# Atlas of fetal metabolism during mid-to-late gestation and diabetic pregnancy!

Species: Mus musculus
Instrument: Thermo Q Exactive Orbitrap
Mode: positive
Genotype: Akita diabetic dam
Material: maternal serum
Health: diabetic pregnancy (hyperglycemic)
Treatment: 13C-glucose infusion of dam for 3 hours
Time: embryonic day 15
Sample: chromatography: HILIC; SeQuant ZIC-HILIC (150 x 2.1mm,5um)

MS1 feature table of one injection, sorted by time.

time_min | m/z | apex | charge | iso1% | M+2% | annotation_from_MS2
1.36 | 532.3533 | 2.6e6 | - | - | - |
1.42 | 504.3220 | 1.8e8 | 1 | 33 | 6 |
1.42 | 973.5835 | 1.8e6 | 1 | 61 | 20 |
1.42 | 263.6834 | 1.6e6 | - | - | - |
1.42 | 990.6102 | 1.5e6 | 1 | 64 | - |
1.42 | 292.4419 | 1.2e6 | - | - | - |
1.42 | 290.1880 | 1.1e6 | 3 | 48 | - |
1.42 | 334.7284 | 1.1e6 | - | - | - |
1.42 | 328.1987 | 4.8e5 | - | - | - |
1.42 | 427.2636 | 4.1e5 | - | - | - |
1.47 | 654.3296 | 5.1e7 | 1 | 38 | 8 |
1.47 | 487.2949 | 4.6e6 | 1 | 31 | - |
1.47 | 256.8496 | 4.0e6 | 3 | 37 | - |
1.47 | 637.3014 | 3.6e6 | 1 | 34 | - |
1.47 | 389.2523 | 3.1e6 | 3 | 63 | - |
1.47 | 72.7027 | 3.0e6 | - | - | - |
1.47 | 351.2418 | 2.6e6 | 3 | 65 | - |
1.47 | 294.8600 | 2.1e6 | 3 | 53 | - |
1.47 | 362.9855 | 1.6e6 | 2 | 26 | - |
1.47 | 292.1911 | 1.6e6 | 2 | 24 | - |
1.47 | 672.3400 | 1.6e6 | 1 | 32 | - |
1.47 | 363.2363 | 1.3e6 | - | - | - |
1.47 | 904.5874 | 1.2e6 | 1 | 50 | - |
1.47 | 334.4775 | 1.1e6 | 2 | 44 | - |
1.47 | 638.3347 | 1.1e6 | - | - | - |
1.47 | 72.8142 | 1.1e6 | - | - | - |
1.47 | 504.2833 | 1.1e6 | 3 | 62 | - |
1.47 | 263.9342 | 9.8e5 | - | - | - |
1.47 | 504.2001 | 9.8e5 | - | - | - |
1.47 | 445.6346 | 9.3e5 | 3 | 87 | - |
1.47 | 483.6452 | 9.2e5 | 3 | 66 | - |
1.47 | 350.2053 | 7.7e5 | 2 | 31 | - |
1.47 | 540.4243 | 7.1e5 | 1 | 38 | - |
1.47 | 384.5805 | 6.9e5 | 3 | 92 | - |
1.47 | 491.7943 | 5.7e5 | 2 | 51 | - |
1.47 | 336.5667 | 4.4e5 | - | - | - |
1.47 | 405.5227 | 3.9e5 | - | - | - |
1.47 | 429.3713 | 3.8e5 | - | - | - |
1.47 | 419.3141 | 3.7e5 | - | - | - | C26H43O4+
1.47 | 350.5701 | 3.6e5 | - | - | - |
1.47 | 725.4660 | 3.6e5 | - | - | - |
1.52 | 768.5656 | 1.1e7 | 1 | 51 | 13 |
1.52 | 806.5666 | 6.8e6 | 1 | 54 | 22 | PC 38:6, C46H80NO8P [M+H]+
1.52 | 918.5732 | 5.8e6 | 1 | 57 | 16 |
1.52 | 384.7706 | 4.9e6 | 2 | 44 | - |
1.52 | 782.5682 | 4.5e6 | 1 | 45 | 52 |
1.52 | 441.7861 | 2.6e6 | 2 | 56 | - |
1.52 | 300.1976 | 2.5e6 | 2 | 43 | - |
1.52 | 834.5977 | 2.4e6 | 1 | 56 | 17 |
1.52 | 810.5979 | 2.2e6 | 1 | 51 | 15 | PC 38:4, C46H84NO8P [M+H]+
1.52 | 786.5979 | 1.9e6 | 1 | 45 | 15 |
1.52 | 526.3590 | 1.5e6 | 2 | 55 | - |
1.52 | 583.3750 | 1.2e6 | 2 | 62 | - |
1.52 | 434.7785 | 8.6e5 | 2 | 49 | - |
1.52 | 790.5563 | 8.6e5 | 1 | 44 | - |
1.52 | 788.5411 | 7.0e5 | - | - | - |
1.52 | 818.5867 | 6.5e5 | - | - | - |
1.52 | 383.7629 | 6.5e5 | - | - | - |
1.52 | 772.5457 | 6.0e5 | 1 | 37 | - |
1.52 | 85.3956 | 5.5e5 | - | - | - |
1.52 | 774.5600 | 4.8e5 | - | - | - |
1.52 | 780.5514 | 4.6e5 | - | - | - |
1.52 | 399.2492 | 4.5e5 | - | - | - |
1.52 | 84.2846 | 4.4e5 | - | - | - |
1.52 | 322.1925 | 4.2e5 | - | - | - |
1.52 | 504.2084 | 4.1e5 | - | - | - |
1.56 | 758.5665 | 7.9e6 | 1 | 47 | 19 | PC 34:2, C42H80NO8P [M+H]+
1.56 | 766.5503 | 7.7e6 | 1 | 47 | - |
1.56 | 916.5579 | 3.1e6 | 1 | 49 | - |
1.56 | 468.1895 | 2.7e6 | 1 | 21 | - |
1.56 | 282.3319 | 2.0e6 | 1 | 21 | - |
1.56 | 282.4057 | 1.7e6 | 1 | 22 | - |
1.56 | 451.1625 | 1.7e6 | 1 | 25 | - |
1.56 | 293.1897 | 1.3e6 | 2 | 34 | - |
1.56 | 599.3881 | 1.0e6 | - | - | - |
1.56 | 284.2935 | 8.8e5 | - | - | - |
1.56 | 310.3091 | 8.4e5 | - | - | - |
1.56 | 756.5505 | 7.5e5 | 1 | 45 | - |
1.56 | 345.2733 | 6.7e5 | - | - | - |
1.56 | 816.5734 | 6.6e5 | - | - | - |
1.56 | 563.7003 | 5.8e5 | - | - | - |
1.56 | 210.1846 | 5.6e5 | - | - | - |
1.56 | 591.5800 | 5.4e5 | - | - | - |
1.56 | 280.2922 | 5.0e5 | - | - | - |
1.56 | 282.3032 | 4.0e5 | - | - | - |
1.56 | 352.3197 | 3.9e5 | - | - | - |
1.56 | 212.2002 | 3.9e5 | - | - | - |
1.56 | 85.1716 | 3.6e5 | - | - | - |
1.61 | 282.2779 | 3.3e8 | 1 | 20 | 2 |
1.61 | 563.5489 | 1.2e8 | 1 | 38 | 8 |
1.61 | 561.5334 | 9.9e7 | 1 | 40 | - |
1.61 | 559.5178 | 2.7e7 | 1 | 38 | - |
1.61 | 299.3044 | 1.7e7 | 1 | 18 | 2 |
1.61 | 170.1170 | 4.6e6 | 1 | 14 | - |
1.61 | 188.1275 | 4.5e6 | - | - | - |
1.61 | 466.1738 | 4.3e6 | 1 | 24 | - |
1.61 | 347.2890 | 4.0e6 | 1 | 22 | - |
1.61 | 611.5337 | 2.1e6 | 1 | 43 | - |
1.61 | 265.2516 | 1.8e6 | 1 | 27 | - |
1.61 | 153.0905 | 1.7e6 | - | - | - |
